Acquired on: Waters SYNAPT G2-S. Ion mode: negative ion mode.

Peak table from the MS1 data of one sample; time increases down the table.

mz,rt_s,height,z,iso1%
172.098,332,1.0e3,-,-
240.085,332,5.4e2,-,-
335.022,333,6.7e2,-,-
366.928,333,4.5e2,-,-
175.959,333,4.4e2,-,-
354.989,333,4.2e2,-,-
381.227,335,1.2e3,1,23
281.139,335,5.8e2,-,-
383.062,336,9.8e2,-,-
351.016,336,5.3e2,-,-
384.935,337,2.2e3,-,-
582.879,337,6.8e2,-,-
452.922,338,1.8e3,-,-
205.044,338,1.7e3,-,-
177.049,338,1.3e3,1,21
146.961,338,1.2e3,-,-
162.025,338,1.0e3,-,-
446.904,338,7.7e2,-,-
336.149,338,6.7e2,-,-
225.113,338,6.2e2,-,-
398.866,338,5.7e2,-,-
378.918,339,2.0e3,1,13
310.930,339,1.7e3,-,-
363.181,339,1.3e3,1,26
383.079,339,9.4e2,1,36
347.149,339,7.1e2,-,-
530.278,339,6.1e2,-,-
363.018,339,4.8e2,-,-
409.059,339,4.4e2,-,-
349.165,340,1.4e3,1,23
227.090,340,6.0e2,-,-
351.142,340,5.4e2,-,-
220.061,340,4.7e2,-,-
248.093,341,1.5e3,-,-
535.251,341,1.2e3,1,28
236.093,341,1.1e3,-,-
303.181,341,6.9e2,-,-
525.234,342,1.1e3,1,29
528.262,342,9.7e2,-,-
853.440,342,5.6e2,-,-
293.101,342,4.8e2,-,-
269.045,343,3.0e3,1,17
154.947,343,6.9e2,-,-
380.176,343,6.5e2,-,-
361.131,343,4.3e2,-,-
349.001,344,1.8e3,1,20
329.103,344,1.8e3,1,31
424.155,344,6.2e2,-,-
348.149,344,4.3e2,-,-
233.093,345,8.5e2,-,-
244.888,345,4.9e2,-,-
351.084,345,4.5e2,-,-
204.066,345,4.4e2,-,-
656.887,345,4.3e2,-,-
304.913,347,8.7e2,-,-
512.268,348,1.8e3,1,22
678.355,348,8.2e2,-,-
203.128,348,6.7e2,-,-
393.064,348,5.8e2,-,-
321.857,348,5.6e2,-,-
456.899,348,4.4e2,-,-
580.255,348,4.3e2,-,-
217.108,349,2.8e3,-,-
239.090,349,1.7e3,-,-
243.160,349,1.2e3,-,-
466.196,349,6.7e2,-,-
392.885,349,4.5e2,-,-
137.024,350,8.4e2,-,-
245.093,350,4.4e2,-,-
525.304,350,4.2e2,-,-
381.100,351,1.9e3,1,24
303.124,351,1.7e3,-,-
285.040,351,9.3e2,-,-
285.170,351,6.8e2,-,-
524.886,351,5.1e2,-,-
339.102,352,7.5e2,-,-
405.025,352,6.0e2,-,-
368.116,352,4.5e2,-,-
213.074,353,1.0e3,-,-
283.153,353,8.1e2,-,-
494.994,353,8.0e2,-,-
162.026,353,7.9e2,-,-
145.087,353,7.5e2,-,-
360.023,353,7.2e2,-,-
179.029,354,3.7e3,1,9
447.200,354,1.1e3,1,29
679.317,354,1.1e3,2,61
635.270,354,9.4e2,-,-
588.896,354,8.0e2,-,-
165.029,354,5.2e2,-,-
325.059,354,4.9e2,-,-
231.020,354,4.6e2,-,-
146.049,354,4.3e2,-,-
379.212,355,3.6e3,-,-
793.334,355,2.2e3,-,-
388.995,355,2.1e3,1,26
317.139,355,1.6e3,-,-
815.316,355,1.2e3,-,-
321.079,355,1.1e3,-,-
383.206,355,9.3e2,-,-
527.318,355,7.9e2,-,-
429.211,355,6.6e2,-,-
179.075,355,5.4e2,-,-
251.094,355,4.5e2,-,-
361.222,356,3.0e3,1,21
530.277,356,2.5e3,-,-
367.012,356,1.2e3,-,-
265.111,356,5.9e2,-,-
178.021,356,5.9e2,-,-
131.061,356,5.5e2,-,-
262.928,356,4.3e2,-,-
359.020,358,2.4e3,-,-
387.202,358,2.3e3,-,-
186.113,358,4.9e2,-,-
617.291,358,4.7e2,-,-
351.018,359,2.6e3,1,27
209.095,359,2.0e3,-,-
455.189,359,1.0e3,-,-
390.994,359,9.7e2,-,-
263.005,359,9.2e2,-,-
373.000,359,7.5e2,-,-
271.108,359,6.7e2,-,-
447.093,359,5.7e2,-,-
267.087,359,5.5e2,-,-
144.046,360,3.3e3,-,-
568.255,360,1.7e3,-,-
165.055,360,9.3e2,-,-
273.077,360,7.6e2,-,-
257.130,360,5.3e2,-,-
395.078,360,4.9e2,-,-
556.297,360,4.7e2,-,-
365.195,360,4.3e2,-,-
121.066,360,4.2e2,-,-
514.284,361,3.6e3,-,-
819.879,361,7.0e2,2,57
598.265,361,5.3e2,-,-
439.100,361,4.4e2,-,-
381.191,362,1.7e3,1,22
329.103,362,1.4e3,-,-
251.090,362,8.0e2,-,-
232.925,362,6.1e2,-,-
257.082,363,3.6e3,1,15
389.030,363,1.6e3,-,-
241.087,363,1.4e3,-,-
536.280,363,9.1e2,-,-
506.270,363,8.6e2,-,-
229.108,363,8.0e2,-,-
546.987,363,5.9e2,-,-
199.098,363,4.6e2,-,-
427.007,364,1.4e3,-,-
860.370,364,8.9e2,-,-
417.119,364,8.3e2,-,-
411.012,364,7.5e2,-,-
365.232,364,7.4e2,-,-
135.045,364,6.4e2,-,-
370.984,364,6.3e2,-,-
744.322,365,3.3e3,-,-
698.317,365,2.5e3,1,16
349.165,365,1.2e3,-,-
333.131,365,1.1e3,-,-
906.373,365,9.0e2,-,-
812.308,365,8.9e2,-,-
397.095,365,8.3e2,-,-
479.001,365,6.5e2,-,-
834.295,365,6.0e2,-,-
438.971,365,5.8e2,-,-
204.067,365,5.4e2,-,-
1021.967,365,5.2e2,2,81
746.326,365,5.2e2,-,-
239.129,366,1.5e3,-,-
307.116,366,6.5e2,-,-
172.958,366,5.3e2,-,-
261.133,366,4.6e2,-,-
351.054,367,1.6e3,1,17
808.377,367,1.5e3,-,-
399.057,367,1.2e3,-,-
364.996,367,8.4e2,-,-
235.064,367,8.2e2,-,-
367.049,367,8.1e2,-,-
383.044,367,4.8e2,-,-
321.080,368,4.3e3,1,20
440.255,368,4.2e3,1,22
351.218,368,2.6e3,-,-
419.205,368,1.3e3,-,-
315.124,368,7.1e2,-,-
315.098,368,7.1e2,-,-
544.281,368,6.0e2,-,-
462.237,368,4.2e2,-,-
498.252,370,3.1e3,1,35
379.212,370,8.6e2,-,-
836.373,370,8.4e2,-,-
231.124,370,8.0e2,-,-
566.238,370,6.4e2,-,-
593.292,370,6.3e2,-,-
404.174,370,4.6e2,-,-
393.064,371,3.8e3,1,20
367.212,371,2.7e3,1,22
121.030,371,1.9e3,-,-
189.017,371,1.4e3,-,-
598.264,371,1.4e3,-,-
